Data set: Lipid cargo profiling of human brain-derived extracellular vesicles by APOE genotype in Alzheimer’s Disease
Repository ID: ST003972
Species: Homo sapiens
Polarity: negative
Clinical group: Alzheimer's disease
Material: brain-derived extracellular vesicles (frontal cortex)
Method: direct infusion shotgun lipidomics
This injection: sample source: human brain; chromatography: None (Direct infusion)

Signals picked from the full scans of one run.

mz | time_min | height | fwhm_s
973.785 | 1.44 | 7.7e4 | 5
875.678 | 1.44 | 7.5e4 | 11
765.528 | 1.44 | 7.4e4 | 5
769.503 | 1.44 | 7.2e4 | 4
754.538 | 1.44 | 7.0e4 | 6
776.437 | 1.44 | 7.0e4 | 6
592.362 | 1.44 | 6.3e4 | 7
781.520 | 1.44 | 6.0e4 | 8
858.625 | 1.44 | 6.0e4 | 6
990.925 | 1.44 | 6.0e4 | 14
644.960 | 1.44 | 5.8e4 | 9
631.508 | 1.44 | 5.6e4 | 5
674.952 | 1.44 | 5.6e4 | 10
670.960 | 1.44 | 5.2e4 | 15
853.847 | 1.44 | 5.1e4 | 6
655.563 | 1.44 | 5.0e4 | 5
670.592 | 1.44 | 4.6e4 | 8
833.519 | 1.45 | 1.3e5 | 5
786.567 | 1.45 | 1.3e5 | 3
879.608 | 1.45 | 1.3e5 | 5
738.504 | 1.45 | 1.2e5 | 4
822.562 | 1.45 | 1.2e5 | 6
762.566 | 1.45 | 1.2e5 | 6
892.534 | 1.45 | 1.2e5 | 5
771.517 | 1.45 | 1.2e5 | 5
910.940 | 1.45 | 1.2e5 | 4
745.503 | 1.45 | 1.1e5 | 4
846.640 | 1.45 | 1.1e5 | 4
737.494 | 1.45 | 1.1e5 | 4
767.939 | 1.45 | 1.1e5 | 4
914.640 | 1.45 | 1.1e5 | 5
567.950 | 1.45 | 1.1e5 | 6
809.516 | 1.45 | 1.1e5 | 3
809.938 | 1.45 | 1.1e5 | 3
741.504 | 1.45 | 1.0e5 | 7
823.532 | 1.45 | 1.0e5 | 3
604.516 | 1.45 | 1.0e5 | 4
918.663 | 1.45 | 9.9e4 | 4
844.948 | 1.45 | 9.9e4 | 5
686.604 | 1.45 | 9.5e4 | 9
725.477 | 1.45 | 9.4e4 | 6
868.952 | 1.45 | 9.0e4 | 13
827.521 | 1.45 | 9.0e4 | 4
819.615 | 1.45 | 8.9e4 | 3
603.476 | 1.45 | 8.9e4 | 5
740.538 | 1.45 | 8.8e4 | 3
821.517 | 1.45 | 8.6e4 | 4
881.520 | 1.45 | 8.4e4 | 5
880.498 | 1.45 | 8.4e4 | 7
651.476 | 1.45 | 8.2e4 | 3
821.536 | 1.45 | 8.0e4 | 17
874.609 | 1.45 | 7.6e4 | 5
831.524 | 1.45 | 7.4e4 | 7
765.553 | 1.45 | 7.4e4 | 9
850.636 | 1.45 | 7.1e4 | 4
781.537 | 1.45 | 7.1e4 | 14
922.656 | 1.45 | 7.1e4 | 2
696.607 | 1.45 | 7.1e4 | 15
658.572 | 1.45 | 6.7e4 | 16
986.938 | 1.45 | 6.7e4 | 9
862.609 | 1.45 | 6.7e4 | 5
934.539 | 1.45 | 6.6e4 | 5
949.530 | 1.45 | 6.5e4 | 6
807.503 | 1.45 | 6.4e4 | 5
643.448 | 1.45 | 6.4e4 | 11
768.957 | 1.45 | 6.3e4 | 4
743.487 | 1.45 | 6.2e4 | 12
845.630 | 1.45 | 6.0e4 | 8
838.525 | 1.45 | 6.0e4 | 5
659.520 | 1.45 | 6.0e4 | 11
803.525 | 1.45 | 6.0e4 | 6
886.509 | 1.45 | 5.9e4 | 7
729.564 | 1.45 | 5.9e4 | 4
754.516 | 1.45 | 5.7e4 | 7
686.954 | 1.45 | 5.5e4 | 8
899.530 | 1.45 | 4.8e4 | 4
820.546 | 1.45 | 4.7e4 | 4
835.569 | 1.46 | 7.6e4 | 4
774.965 | 1.46 | 6.8e4 | 11
821.858 | 1.46 | 6.0e4 | 4
656.511 | 1.46 | 5.5e4 | 12
720.860 | 1.46 | 5.2e4 | 21
763.525 | 1.46 | 5.0e4 | 3
819.518 | 1.46 | 4.9e4 | 7
736.488 | 1.48 | 6.9e4 | 9
627.560 | 1.48 | 6.1e4 | 18
740.943 | 1.48 | 5.3e4 | 10
711.479 | 1.49 | 1.2e5 | 12
804.540 | 1.49 | 6.9e4 | 7
818.582 | 1.49 | 6.0e4 | 6
660.449 | 1.49 | 5.4e4 | 5
575.958 | 1.49 | 5.1e4 | 9
650.943 | 1.49 | 3.9e4 | 3
792.955 | 1.49 | 3.7e4 | 5
914.585 | 1.50 | 8.0e4 | 8
786.948 | 1.50 | 5.2e4 | 17
867.933 | 1.50 | 5.1e4 | 10
890.603 | 1.50 | 4.9e4 | 8
949.566 | 1.51 | 5.9e4 | 10
881.520 | 1.51 | 5.6e4 | 8
855.506 | 1.51 | 5.3e4 | 4
818.489 | 1.51 | 5.2e4 | 11
900.526 | 1.51 | 5.1e4 | 9
753.505 | 1.51 | 4.9e4 | 7
597.429 | 1.51 | 4.4e4 | 12
658.950 | 1.51 | 4.1e4 | 5
733.259 | 1.51 | 3.8e4 | 3
850.930 | 1.53 | 4.8e4 | 6
736.952 | 1.53 | 5.5e4 | 18
636.957 | 1.53 | 4.9e4 | 11
774.965 | 1.53 | 4.5e4 | 4
800.934 | 1.54 | 7.4e4 | 6
890.933 | 1.54 | 6.0e4 | 8
870.929 | 1.54 | 5.5e4 | 6
900.927 | 1.54 | 4.6e4 | 5
594.964 | 1.54 | 4.6e4 | 5
618.967 | 1.54 | 4.2e4 | 4
686.954 | 1.58 | 4.7e4 | 13
790.940 | 1.59 | 7.2e4 | 13
821.519 | 1.59 | 7.1e4 | 4
754.516 | 1.59 | 6.1e4 | 9
986.918 | 1.59 | 6.1e4 | 12
655.563 | 1.59 | 5.9e4 | 14
877.628 | 1.59 | 5.7e4 | 6
608.952 | 1.59 | 5.6e4 | 5
808.511 | 1.59 | 5.6e4 | 8
937.942 | 1.59 | 5.5e4 | 10
765.527 | 1.59 | 5.4e4 | 11
868.535 | 1.59 | 5.3e4 | 4
668.964 | 1.59 | 5.2e4 | 10
835.569 | 1.59 | 5.1e4 | 5
838.941 | 1.59 | 5.1e4 | 6
769.502 | 1.59 | 5.1e4 | 3
779.521 | 1.59 | 4.8e4 | 5
823.565 | 1.59 | 4.8e4 | 7
660.955 | 1.59 | 4.7e4 | 6
883.927 | 1.59 | 4.2e4 | 5
802.960 | 1.59 | 4.2e4 | 7
892.950 | 1.59 | 4.1e4 | 4
804.539 | 1.66 | 1.1e5 | 5
934.944 | 1.66 | 1.0e5 | 5
752.560 | 1.66 | 8.7e4 | 6
854.502 | 1.66 | 7.7e4 | 15
770.937 | 1.66 | 7.2e4 | 6
575.957 | 1.66 | 7.0e4 | 4
886.943 | 1.66 | 6.7e4 | 5
986.938 | 1.66 | 6.4e4 | 9
769.518 | 1.66 | 6.4e4 | 12
610.452 | 1.66 | 6.3e4 | 8
827.521 | 1.66 | 6.2e4 | 7
691.946 | 1.66 | 5.4e4 | 4
888.938 | 1.66 | 5.4e4 | 2
727.492 | 1.66 | 5.0e4 | 3
818.955 | 1.66 | 5.0e4 | 4
820.951 | 1.66 | 4.6e4 | 3
791.557 | 1.67 | 1.2e5 | 5
918.949 | 1.67 | 4.8e4 | 7
720.957 | 1.67 | 3.2e4 | 4
833.519 | 1.67 | 1.2e5 | 5
580.326 | 1.67 | 1.2e5 | 4
901.546 | 1.67 | 1.2e5 | 5
905.658 | 1.67 | 1.2e5 | 4
914.640 | 1.67 | 1.1e5 | 4
908.925 | 1.67 | 1.1e5 | 4
820.514 | 1.67 | 9.1e4 | 4
877.674 | 1.67 | 8.7e4 | 4
887.611 | 1.67 | 8.3e4 | 4
935.671 | 1.67 | 8.3e4 | 3
694.475 | 1.67 | 8.3e4 | 4
674.485 | 1.67 | 8.1e4 | 3
804.517 | 1.67 | 7.7e4 | 3
737.997 | 1.67 | 7.7e4 | 5
659.539 | 1.67 | 7.4e4 | 5
643.448 | 1.67 | 7.2e4 | 5
843.596 | 1.67 | 6.9e4 | 4
930.635 | 1.67 | 6.7e4 | 6
739.510 | 1.67 | 6.7e4 | 5
949.530 | 1.67 | 6.6e4 | 5
850.636 | 1.67 | 6.4e4 | 3
854.522 | 1.67 | 6.3e4 | 6
807.552 | 1.67 | 6.1e4 | 7
760.551 | 1.67 | 6.1e4 | 5
819.518 | 1.67 | 5.8e4 | 8
893.538 | 1.67 | 5.7e4 | 4
807.503 | 1.67 | 5.6e4 | 2
594.342 | 1.67 | 5.3e4 | 13
922.658 | 1.67 | 5.3e4 | 5
675.271 | 1.67 | 5.0e4 | 4
738.947 | 1.67 | 4.8e4 | 7
875.678 | 1.67 | 4.7e4 | 5
784.939 | 1.67 | 4.7e4 | 4
867.933 | 1.67 | 4.6e4 | 6
660.554 | 1.67 | 4.2e4 | 5
786.567 | 1.68 | 1.2e5 | 4
875.929 | 1.68 | 1.1e5 | 4
837.583 | 1.68 | 8.1e4 | 4
768.958 | 1.68 | 7.7e4 | 13
798.530 | 1.68 | 6.6e4 | 4
733.259 | 1.68 | 6.6e4 | 5
758.935 | 1.68 | 5.9e4 | 5
